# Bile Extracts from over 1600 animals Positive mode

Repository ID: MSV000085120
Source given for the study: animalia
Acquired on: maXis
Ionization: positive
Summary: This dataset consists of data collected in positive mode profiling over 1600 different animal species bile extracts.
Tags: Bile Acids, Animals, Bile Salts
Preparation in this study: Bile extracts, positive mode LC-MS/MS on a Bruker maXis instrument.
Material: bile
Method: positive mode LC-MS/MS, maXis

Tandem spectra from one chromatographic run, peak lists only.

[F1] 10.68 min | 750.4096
158.968 / 60
216.924 / 89
226.954 / 150
270.975 / 58
709.229 / 50
709.380 / 999
710.385 / 548
711.379 / 527
712.391 / 136
750.419 / 68

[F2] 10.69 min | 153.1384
96.075 / 70
111.094 / 71
112.099 / 41
125.112 / 132
153.141 / 999

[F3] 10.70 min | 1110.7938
158.963 / 140
226.901 / 107
226.952 / 999
227.948 / 118
294.945 / 91
362.929 / 550
363.926 / 101
430.913 / 814
431.923 / 115
498.905 / 317
499.908 / 101
566.898 / 294
634.877 / 144
702.864 / 105

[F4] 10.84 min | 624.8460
135.009 / 80
158.968 / 220
200.958 / 108
216.925 / 236
218.919 / 143
226.919 / 115
226.952 / 702
227.954 / 85
270.975 / 83
393.963 / 84
540.005 / 216
558.019 / 111
622.033 / 999
623.031 / 211

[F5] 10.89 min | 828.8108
135.004 / 124
158.967 / 183
200.946 / 182
216.922 / 351
218.920 / 110
226.950 / 999
243.935 / 83
270.973 / 144
352.882 / 127
354.893 / 73
362.921 / 180
404.909 / 75
420.889 / 128
430.908 / 109

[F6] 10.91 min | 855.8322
158.965 / 274
226.950 / 999
243.933 / 179
294.938 / 97
311.909 / 72
312.035 / 103
352.912 / 68
362.925 / 174
378.915 / 68
379.891 / 87
379.920 / 84
380.952 / 73
430.912 / 104
447.904 / 141

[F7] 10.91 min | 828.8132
158.963 / 280
200.953 / 155
216.921 / 191
226.885 / 75
226.951 / 999
270.974 / 180
294.933 / 123
336.929 / 107
352.897 / 175
354.900 / 137
362.916 / 114
420.886 / 223
430.917 / 96
608.880 / 77

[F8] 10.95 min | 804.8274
134.949 / 41
158.967 / 207
200.952 / 116
216.921 / 42
226.894 / 48
226.953 / 999
270.977 / 153
294.933 / 57
327.228 / 51
336.930 / 46
362.921 / 174
430.910 / 112
437.868 / 45
498.888 / 94

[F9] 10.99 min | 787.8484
134.998 / 74
158.968 / 334
200.954 / 113
226.951 / 999
243.941 / 184
244.973 / 82
294.937 / 115
311.933 / 144
312.026 / 75
312.970 / 90
362.924 / 210
379.912 / 91
380.967 / 69
515.992 / 81

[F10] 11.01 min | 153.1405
96.085 / 75
98.087 / 52
110.101 / 45
111.097 / 101
125.110 / 163
153.140 / 999

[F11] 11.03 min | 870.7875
158.967 / 85
226.895 / 49
226.953 / 999
227.957 / 46
243.938 / 52
256.969 / 41
270.987 / 44
294.906 / 51
325.201 / 41
362.921 / 269
430.911 / 213
566.882 / 40
634.874 / 50

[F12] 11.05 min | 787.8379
158.961 / 216
176.964 / 70
200.916 / 76
200.956 / 162
226.952 / 999
243.943 / 191
244.975 / 87
294.937 / 82
310.996 / 65
312.034 / 101
362.916 / 122
378.910 / 92
379.911 / 154
447.885 / 67

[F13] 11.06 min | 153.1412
96.083 / 39
98.088 / 41
111.092 / 48
153.140 / 999

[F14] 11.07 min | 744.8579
135.000 / 242
158.966 / 120
200.956 / 999
216.928 / 62
226.953 / 322
265.971 / 59
268.933 / 81
268.965 / 59
269.974 / 48
270.977 / 282
294.937 / 46
336.925 / 262
338.967 / 63
404.916 / 109

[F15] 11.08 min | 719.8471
107.974 / 163
135.004 / 139
158.934 / 62
158.967 / 219
176.069 / 197
200.958 / 133
226.952 / 999
227.961 / 94
243.940 / 181
310.924 / 63
311.930 / 71
362.923 / 98
363.937 / 86
404.919 / 78

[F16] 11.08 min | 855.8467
158.970 / 243
200.955 / 179
226.952 / 999
227.957 / 89
243.945 / 158
270.969 / 70
311.014 / 102
312.039 / 173
315.008 / 72
336.928 / 117
362.924 / 138
430.903 / 94
447.900 / 89
583.909 / 72

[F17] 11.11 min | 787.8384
107.956 / 59
135.000 / 54
158.959 / 159
200.953 / 106
216.924 / 91
226.918 / 88
226.953 / 999
227.951 / 102
242.922 / 65
243.933 / 227
244.979 / 111
270.978 / 97
312.041 / 86
362.936 / 115

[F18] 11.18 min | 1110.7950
158.964 / 184
226.908 / 152
226.952 / 964
294.931 / 89
362.922 / 861
430.910 / 999
498.899 / 349
500.919 / 77
566.821 / 82
566.894 / 351
634.876 / 180
702.833 / 127
702.872 / 163
770.858 / 106

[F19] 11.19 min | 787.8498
135.006 / 90
158.967 / 152
200.950 / 87
216.919 / 93
226.951 / 999
243.944 / 160
270.980 / 132
294.939 / 109
310.925 / 118
312.037 / 223
315.001 / 94
362.917 / 242
378.912 / 86
379.913 / 113

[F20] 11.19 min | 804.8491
158.967 / 216
226.952 / 999
270.982 / 139
294.938 / 268
336.926 / 78
362.923 / 503
404.914 / 87
430.911 / 351
433.971 / 67
437.190 / 67
498.908 / 73
566.886 / 77
634.903 / 71
702.869 / 65

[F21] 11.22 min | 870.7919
135.008 / 83
158.949 / 101
158.968 / 69
226.953 / 999
270.980 / 67
294.937 / 41
336.933 / 42
362.878 / 65
362.924 / 149
430.912 / 101
498.891 / 45

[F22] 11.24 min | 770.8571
158.966 / 149
226.953 / 999
227.956 / 60
294.938 / 43
362.926 / 120
430.912 / 69

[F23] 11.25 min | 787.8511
158.967 / 315
176.071 / 89
200.933 / 85
200.950 / 78
226.953 / 999
243.948 / 205
244.973 / 94
294.934 / 99
310.914 / 82
312.032 / 73
362.904 / 147
363.935 / 66
430.893 / 85
430.914 / 106

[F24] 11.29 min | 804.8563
158.966 / 186
200.958 / 82
226.897 / 46
226.953 / 999
270.979 / 79
294.940 / 70
295.942 / 45
336.928 / 46
362.925 / 308
430.913 / 197
465.201 / 57
498.904 / 87
634.874 / 40

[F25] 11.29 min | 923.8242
158.967 / 162
226.951 / 999
243.944 / 172
270.972 / 145
294.953 / 166
310.906 / 85
311.931 / 117
336.916 / 82
362.935 / 316
378.904 / 109
379.911 / 146
380.915 / 91
430.911 / 165
447.890 / 225

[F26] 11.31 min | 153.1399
96.083 / 106
97.082 / 50
110.102 / 53
125.113 / 61
153.139 / 999

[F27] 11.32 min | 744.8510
135.006 / 288
158.969 / 205
200.954 / 999
202.993 / 67
226.951 / 524
269.970 / 76
269.996 / 173
270.975 / 584
294.924 / 65
336.891 / 81
336.923 / 155
338.960 / 69
362.932 / 110
474.937 / 69

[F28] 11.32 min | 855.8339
158.960 / 211
176.058 / 70
226.953 / 999
227.956 / 82
243.946 / 293
270.977 / 74
294.942 / 165
311.005 / 89
312.007 / 79
312.038 / 142
362.914 / 81
379.001 / 72
430.911 / 90
447.897 / 161

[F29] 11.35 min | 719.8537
134.020 / 53
158.967 / 244
176.069 / 197
176.981 / 56
200.955 / 69
226.950 / 999
243.940 / 203
244.971 / 75
270.989 / 68
294.948 / 53
311.915 / 61
337.042 / 66
362.928 / 80
650.382 / 55

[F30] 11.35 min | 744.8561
135.005 / 472
158.968 / 208
200.952 / 999
226.950 / 621
268.969 / 75
270.002 / 104
270.979 / 549
294.937 / 56
312.028 / 85
336.916 / 179
362.922 / 95
406.955 / 134
430.898 / 73
472.896 / 54
